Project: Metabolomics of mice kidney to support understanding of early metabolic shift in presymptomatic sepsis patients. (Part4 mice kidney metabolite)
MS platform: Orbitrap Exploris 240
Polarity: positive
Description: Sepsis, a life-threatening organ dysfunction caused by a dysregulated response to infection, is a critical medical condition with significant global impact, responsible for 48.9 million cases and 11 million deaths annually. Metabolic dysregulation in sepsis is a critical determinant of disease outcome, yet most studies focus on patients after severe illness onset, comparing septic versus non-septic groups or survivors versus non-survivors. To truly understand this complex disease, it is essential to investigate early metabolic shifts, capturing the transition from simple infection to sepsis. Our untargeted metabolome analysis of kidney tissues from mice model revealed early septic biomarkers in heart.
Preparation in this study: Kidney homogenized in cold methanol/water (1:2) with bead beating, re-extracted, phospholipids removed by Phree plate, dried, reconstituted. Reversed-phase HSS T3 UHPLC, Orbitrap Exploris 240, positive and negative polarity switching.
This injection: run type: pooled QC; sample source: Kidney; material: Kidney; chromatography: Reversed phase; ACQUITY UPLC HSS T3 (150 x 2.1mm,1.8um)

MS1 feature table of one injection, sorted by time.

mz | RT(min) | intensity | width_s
835.509 | 9.30 | 6.2e5 | 14
711.782 | 9.30 | 6.2e5 | 7
945.708 | 9.30 | 5.8e5 | 10
887.793 | 9.30 | 5.5e5 | 10
789.594 | 9.30 | 5.4e5 | 6
747.983 | 9.30 | 4.7e5 | 3
790.147 | 9.30 | 4.3e5 | 6
749.558 | 9.30 | 4.1e5 | 14
834.745 | 9.30 | 2.5e5 | 7
746.299 | 9.31 | 5.7e5 | 13
790.370 | 9.31 | 4.0e5 | 4
675.605 | 9.32 | 7.6e5 | 13
373.306 | 9.32 | 6.2e5 | 4
749.243 | 9.32 | 4.2e5 | 9
748.825 | 9.34 | 6.4e5 | 12
429.319 | 9.35 | 6.9e5 | 3
531.258 | 9.35 | 5.7e5 | 3
387.274 | 9.36 | 5.3e5 | 9
789.481 | 9.36 | 3.1e5 | 6
712.133 | 9.36 | 2.5e5 | 5
791.089 | 9.38 | 3.6e5 | 4
548.347 | 9.41 | 1.7e6 | 3
422.311 | 9.42 | 1.9e6 | 5
739.607 | 9.42 | 1.0e6 | 8
405.285 | 9.42 | 8.5e5 | 5
398.275 | 9.42 | 5.6e5 | 11
267.268 | 9.42 | 4.1e5 | 11
293.173 | 9.42 | 2.6e5 | 3
407.294 | 9.42 | 2.4e5 | 11
473.345 | 9.42 | 2.3e5 | 3
402.339 | 9.43 | 4.5e5 | 9
271.190 | 9.43 | 4.1e5 | 4
344.226 | 9.43 | 3.7e5 | 9
413.251 | 9.43 | 2.2e5 | 3
390.358 | 9.45 | 7.8e5 | 10
719.446 | 9.45 | 3.0e5 | 5
371.327 | 9.46 | 1.2e6 | 3
675.419 | 9.46 | 6.9e5 | 5
697.432 | 9.46 | 4.1e5 | 5
615.456 | 9.46 | 2.7e5 | 18
592.373 | 9.48 | 1.3e6 | 4
653.406 | 9.48 | 8.0e5 | 7
782.570 | 9.48 | 3.0e5 | 78
631.393 | 9.50 | 1.2e6 | 8
609.380 | 9.51 | 1.5e6 | 6
587.367 | 9.52 | 1.7e6 | 8
556.442 | 9.53 | 1.6e6 | 4
636.399 | 9.53 | 1.3e6 | 4
565.354 | 9.54 | 1.9e6 | 8
425.215 | 9.54 | 1.0e6 | 4
258.243 | 9.54 | 9.2e5 | 6
543.340 | 9.56 | 2.0e6 | 9
107.070 | 9.56 | 1.0e6 | 5
329.160 | 9.56 | 8.3e5 | 4
269.209 | 9.56 | 2.6e5 | 6
280.225 | 9.56 | 2.3e5 | 5
528.411 | 9.56 | 2.3e5 | 4
264.253 | 9.56 | 2.3e5 | 3
521.327 | 9.57 | 2.0e6 | 9
484.384 | 9.57 | 2.4e5 | 4
787.927 | 9.57 | 2.3e5 | 6
680.425 | 9.58 | 8.3e5 | 4
600.468 | 9.58 | 6.4e5 | 4
494.324 | 9.58 | 4.0e5 | 4
440.358 | 9.58 | 2.7e5 | 3
352.306 | 9.58 | 2.4e5 | 4
499.314 | 9.59 | 1.8e6 | 9
291.253 | 9.59 | 9.0e5 | 4
308.280 | 9.59 | 3.5e5 | 4
396.332 | 9.59 | 2.7e5 | 3
335.279 | 9.59 | 2.2e5 | 4
477.301 | 9.60 | 1.4e6 | 9
284.331 | 9.60 | 5.8e5 | 6
936.569 | 9.60 | 4.0e5 | 9
746.563 | 9.60 | 2.3e5 | 9
330.337 | 9.61 | 6.2e5 | 4
724.451 | 9.61 | 3.8e5 | 5
285.206 | 9.62 | 1.3e6 | 4
455.288 | 9.62 | 8.8e5 | 9
892.542 | 9.62 | 7.4e5 | 9
433.275 | 9.62 | 3.7e5 | 9
341.172 | 9.62 | 2.8e5 | 5
848.516 | 9.63 | 1.0e6 | 9
593.443 | 9.64 | 2.8e5 | 17
804.490 | 9.65 | 1.4e6 | 9
422.311 | 9.66 | 1.1e6 | 6
405.285 | 9.66 | 8.6e5 | 5
375.290 | 9.66 | 4.0e5 | 4
760.464 | 9.68 | 1.4e6 | 9
397.304 | 9.68 | 2.5e5 | 5
227.164 | 9.68 | 2.4e5 | 7
217.143 | 9.69 | 1.7e6 | 4
203.128 | 9.69 | 1.4e6 | 4
716.437 | 9.69 | 1.3e6 | 9
185.117 | 9.69 | 9.8e5 | 5
231.159 | 9.69 | 7.6e5 | 4
325.178 | 9.69 | 2.7e5 | 7
672.411 | 9.70 | 1.0e6 | 9
496.306 | 9.70 | 2.6e5 | 9
318.264 | 9.71 | 5.2e5 | 7
540.332 | 9.71 | 3.9e5 | 9
628.385 | 9.72 | 7.3e5 | 9
787.926 | 9.73 | 2.4e5 | 5
584.359 | 9.74 | 5.6e5 | 9
372.347 | 9.74 | 3.2e5 | 4
394.329 | 9.74 | 2.6e5 | 3
444.362 | 9.75 | 5.9e5 | 4
449.318 | 9.75 | 2.4e5 | 4
343.296 | 9.78 | 2.2e5 | 9
227.201 | 9.82 | 2.8e5 | 5
214.217 | 9.86 | 2.5e5 | 3
343.332 | 9.91 | 7.2e5 | 4
285.242 | 9.95 | 3.1e5 | 7
329.211 | 9.96 | 2.2e5 | 4
480.157 | 9.98 | 3.7e5 | 4
223.064 | 9.98 | 2.5e5 | 4
463.131 | 9.99 | 1.4e6 | 4
371.101 | 9.99 | 4.3e5 | 4
445.120 | 9.99 | 3.5e5 | 3
297.083 | 9.99 | 3.0e5 | 5
402.358 | 10.04 | 1.9e6 | 4
542.322 | 10.04 | 3.8e5 | 5
272.258 | 10.06 | 1.2e6 | 5
353.230 | 10.06 | 3.5e5 | 9
294.240 | 10.06 | 2.9e5 | 5
228.232 | 10.16 | 9.5e5 | 4
87.082 | 10.19 | 6.4e5 | 3
87.085 | 10.19 | 2.3e5 | 3
299.258 | 10.20 | 7.0e5 | 11
313.274 | 10.20 | 4.5e5 | 11
261.242 | 10.26 | 5.2e5 | 4
568.340 | 10.27 | 3.1e5 | 5
363.172 | 10.28 | 6.4e5 | 5
385.154 | 10.28 | 4.2e5 | 5
283.263 | 10.29 | 3.5e5 | 215
394.214 | 10.29 | 2.4e5 | 3
520.340 | 10.40 | 3.9e5 | 5
444.299 | 10.43 | 2.9e5 | 4
471.237 | 10.44 | 4.0e5 | 4
364.342 | 10.44 | 3.7e5 | 5
449.254 | 10.44 | 2.3e5 | 5
371.101 | 10.47 | 7.5e5 | 5
228.232 | 10.51 | 3.9e5 | 6
644.495 | 10.55 | 5.0e5 | 5
488.325 | 10.58 | 6.7e5 | 5
408.368 | 10.58 | 5.0e5 | 4
515.263 | 10.58 | 2.5e5 | 5
600.468 | 10.59 | 5.3e5 | 6
250.086 | 10.60 | 3.4e5 | 5
556.442 | 10.61 | 6.0e5 | 7
379.238 | 10.61 | 4.7e5 | 5
496.340 | 10.62 | 4.1e5 | 5
546.356 | 10.62 | 3.0e5 | 5
512.416 | 10.63 | 6.5e5 | 5
172.133 | 10.64 | 7.8e5 | 7
194.115 | 10.64 | 7.1e5 | 5
188.128 | 10.64 | 2.7e5 | 5
325.235 | 10.65 | 2.0e6 | 5
303.253 | 10.65 | 7.7e5 | 4
285.242 | 10.65 | 6.8e5 | 5
468.390 | 10.65 | 5.2e5 | 6
87.078 | 10.65 | 2.8e5 | 94
532.352 | 10.70 | 5.8e5 | 5
452.395 | 10.70 | 5.3e5 | 5
705.438 | 10.72 | 2.9e5 | 5
688.521 | 10.74 | 3.3e5 | 6
683.424 | 10.76 | 4.0e5 | 5
661.411 | 10.78 | 5.0e5 | 6
639.398 | 10.82 | 6.2e5 | 5
496.421 | 10.82 | 6.0e5 | 5
576.378 | 10.82 | 2.7e5 | 5
617.385 | 10.84 | 6.8e5 | 6
424.364 | 10.87 | 3.3e5 | 6
595.372 | 10.88 | 8.8e5 | 5
336.326 | 10.88 | 3.1e5 | 13
573.359 | 10.93 | 8.0e5 | 6
540.447 | 10.93 | 3.4e5 | 5
628.464 | 10.94 | 2.4e5 | 6
551.346 | 10.95 | 8.3e5 | 7
399.359 | 10.96 | 5.4e5 | 5
584.437 | 10.97 | 2.5e5 | 6
529.332 | 10.98 | 7.3e5 | 6
507.319 | 11.00 | 5.7e5 | 6
732.547 | 11.00 | 3.7e5 | 5
368.425 | 11.00 | 3.1e5 | 64
540.411 | 11.02 | 2.6e5 | 7
688.521 | 11.04 | 4.5e5 | 5
255.232 | 11.04 | 3.9e5 | 8
253.214 | 11.05 | 7.0e5 | 5
644.495 | 11.06 | 6.7e5 | 5
485.306 | 11.06 | 3.4e5 | 7
522.356 | 11.08 | 8.6e5 | 7
600.468 | 11.08 | 8.2e5 | 5
908.552 | 11.09 | 2.9e5 | 5
71.086 | 11.10 | 2.5e5 | 18
413.266 | 11.11 | 1.1e6 | 11
556.442 | 11.11 | 1.0e6 | 5
864.526 | 11.14 | 3.4e5 | 6
512.416 | 11.15 | 1.3e6 | 5
414.270 | 11.15 | 3.0e5 | 12
468.390 | 11.18 | 1.3e6 | 5
820.500 | 11.18 | 4.2e5 | 6
275.258 | 11.19 | 2.0e6 | 5
292.285 | 11.19 | 3.1e5 | 5
654.332 | 11.20 | 1.6e6 | 5
424.364 | 11.20 | 1.3e6 | 5
659.288 | 11.20 | 2.9e5 | 5
637.306 | 11.20 | 2.6e5 | 5
380.337 | 11.21 | 9.1e5 | 5
363.311 | 11.21 | 5.4e5 | 5
776.474 | 11.21 | 3.8e5 | 6
319.284 | 11.23 | 8.8e5 | 5
336.311 | 11.23 | 5.9e5 | 5
540.411 | 11.25 | 2.6e5 | 6
732.448 | 11.26 | 3.6e5 | 6
269.248 | 11.27 | 3.3e5 | 7
688.421 | 11.29 | 2.9e5 | 5
496.385 | 11.29 | 2.3e5 | 6
644.395 | 11.33 | 2.7e5 | 5
746.563 | 11.40 | 3.0e5 | 8
702.537 | 11.44 | 4.1e5 | 9
658.510 | 11.47 | 6.8e5 | 8
698.264 | 11.50 | 1.0e6 | 119
614.484 | 11.51 | 7.9e5 | 8
570.458 | 11.54 | 9.2e5 | 9
553.408 | 11.54 | 5.4e5 | 24
677.335 | 11.55 | 1.4e6 | 117
660.309 | 11.55 | 8.4e5 | 117
87.077 | 11.56 | 2.3e5 | 10
526.432 | 11.57 | 9.7e5 | 9
483.409 | 11.58 | 2.3e5 | 9
482.405 | 11.62 | 8.4e5 | 9
371.363 | 11.64 | 2.8e5 | 5
438.379 | 11.65 | 6.3e5 | 9
255.232 | 11.65 | 4.3e5 | 6
685.436 | 11.65 | 3.2e5 | 228
661.312 | 11.65 | 2.9e5 | 101
315.253 | 11.70 | 4.2e5 | 6
372.319 | 11.72 | 3.0e5 | 12
371.316 | 11.76 | 1.1e6 | 13
554.176 | 11.76 | 7.6e5 | 5
371.101 | 11.76 | 5.1e5 | 5
393.298 | 11.76 | 2.6e5 | 14
734.570 | 11.77 | 2.9e5 | 109
658.510 | 11.78 | 5.4e5 | 7
614.484 | 11.83 | 6.7e5 | 8
430.389 | 11.85 | 6.8e5 | 6
570.458 | 11.87 | 8.2e5 | 8
526.432 | 11.89 | 8.3e5 | 8
87.084 | 11.92 | 2.4e5 | 19
377.229 | 11.92 | 2.3e5 | 5
482.405 | 11.94 | 7.5e5 | 8
642.479 | 11.96 | 2.5e5 | 9
394.353 | 11.98 | 2.6e5 | 18
87.077 | 11.98 | 2.3e5 | 30
300.290 | 11.99 | 3.8e5 | 7
388.394 | 12.00 | 2.3e5 | 7
598.453 | 12.05 | 2.9e5 | 9
554.429 | 12.12 | 3.0e5 | 9
510.400 | 12.14 | 2.8e5 | 9
278.245 | 12.19 | 8.8e5 | 6
614.484 | 12.23 | 2.4e5 | 7
570.458 | 12.29 | 2.9e5 | 7
526.432 | 12.33 | 2.8e5 | 7
482.405 | 12.39 | 2.9e5 | 7
598.453 | 12.39 | 2.3e5 | 8
438.379 | 12.42 | 2.6e5 | 8
289.274 | 12.43 | 2.8e5 | 11
394.353 | 12.43 | 2.2e5 | 9
439.379 | 12.43 | 2.2e5 | 24
554.429 | 12.46 | 2.2e5 | 7
479.371 | 12.47 | 3.6e5 | 30
348.275 | 12.48 | 2.4e5 | 7
628.500 | 12.72 | 2.9e5 | 12
584.473 | 12.76 | 3.7e5 | 12
540.447 | 12.81 | 4.4e5 | 12
496.421 | 12.87 | 4.1e5 | 13
452.395 | 12.91 | 3.7e5 | 13
282.279 | 12.93 | 1.0e6 | 7
304.261 | 12.93 | 2.6e5 | 7
348.311 | 13.01 | 1.5e6 | 7
362.327 | 13.01 | 4.7e5 | 5
369.240 | 13.02 | 1.6e6 | 7
683.544 | 13.02 | 4.9e5 | 5
239.237 | 13.02 | 3.2e5 | 7
374.307 | 13.02 | 2.8e5 | 6
584.473 | 13.26 | 2.3e5 | 10
540.447 | 13.32 | 2.9e5 | 10
485.811 | 13.35 | 7.2e5 | 3
503.822 | 13.35 | 3.9e5 | 3
294.920 | 13.35 | 2.7e5 | 5
471.796 | 13.35 | 2.3e5 | 3
496.421 | 13.37 | 2.6e5 | 11
485.811 | 13.59 | 1.1e6 | 3
503.822 | 13.59 | 5.7e5 | 3
294.920 | 13.59 | 5.7e5 | 3
470.812 | 13.59 | 3.0e5 | 3
471.796 | 13.59 | 3.0e5 | 3
481.817 | 13.59 | 2.2e5 | 3
87.082 | 13.72 | 4.6e5 | 3
485.811 | 13.76 | 9.0e5 | 3
503.822 | 13.76 | 5.4e5 | 3
294.920 | 13.76 | 4.6e5 | 3
471.796 | 13.76 | 2.8e5 | 3
521.773 | 13.76 | 2.4e5 | 5
366.373 | 13.80 | 2.5e5 | 32
540.447 | 13.90 | 2.5e5 | 7
496.421 | 13.99 | 2.6e5 | 7
87.077 | 13.99 | 2.5e5 | 29
452.395 | 14.03 | 2.5e5 | 8
303.289 | 14.07 | 2.5e5 | 7
163.977 | 14.29 | 1.6e6 | 2
181.987 | 14.29 | 2.4e5 | 4
148.977 | 14.29 | 2.3e5 | 4
507.794 | 14.31 | 8.9e5 | 2
521.773 | 14.31 | 7.5e5 | 4
481.818 | 14.31 | 7.4e5 | 3
502.839 | 14.31 | 5.9e5 | 5
308.900 | 14.31 | 4.2e5 | 3
149.961 | 14.31 | 3.8e5 | 2
670.233 | 14.33 | 2.7e5 | 47
654.259 | 14.35 | 6.0e5 | 46
163.977 | 14.40 | 1.6e6 | 3
503.822 | 14.40 | 1.5e6 | 3
294.920 | 14.40 | 1.2e6 | 3
471.796 | 14.40 | 6.9e5 | 3
470.812 | 14.40 | 6.8e5 | 3
483.816 | 14.40 | 5.7e5 | 3
517.838 | 14.40 | 4.6e5 | 2
149.961 | 14.40 | 3.4e5 | 3
488.822 | 14.40 | 3.0e5 | 3
507.794 | 14.40 | 2.8e5 | 3
649.304 | 14.42 | 3.6e5 | 41
632.277 | 14.46 | 2.7e5 | 40
412.379 | 14.84 | 2.4e5 | 9
362.298 | 14.89 | 4.0e5 | 8
294.920 | 14.91 | 9.6e5 | 3
507.793 | 14.91 | 7.7e5 | 3
521.773 | 14.91 | 7.2e5 | 3
481.818 | 14.91 | 5.9e5 | 4
502.839 | 14.91 | 4.7e5 | 3
628.195 | 14.93 | 4.8e5 | 8
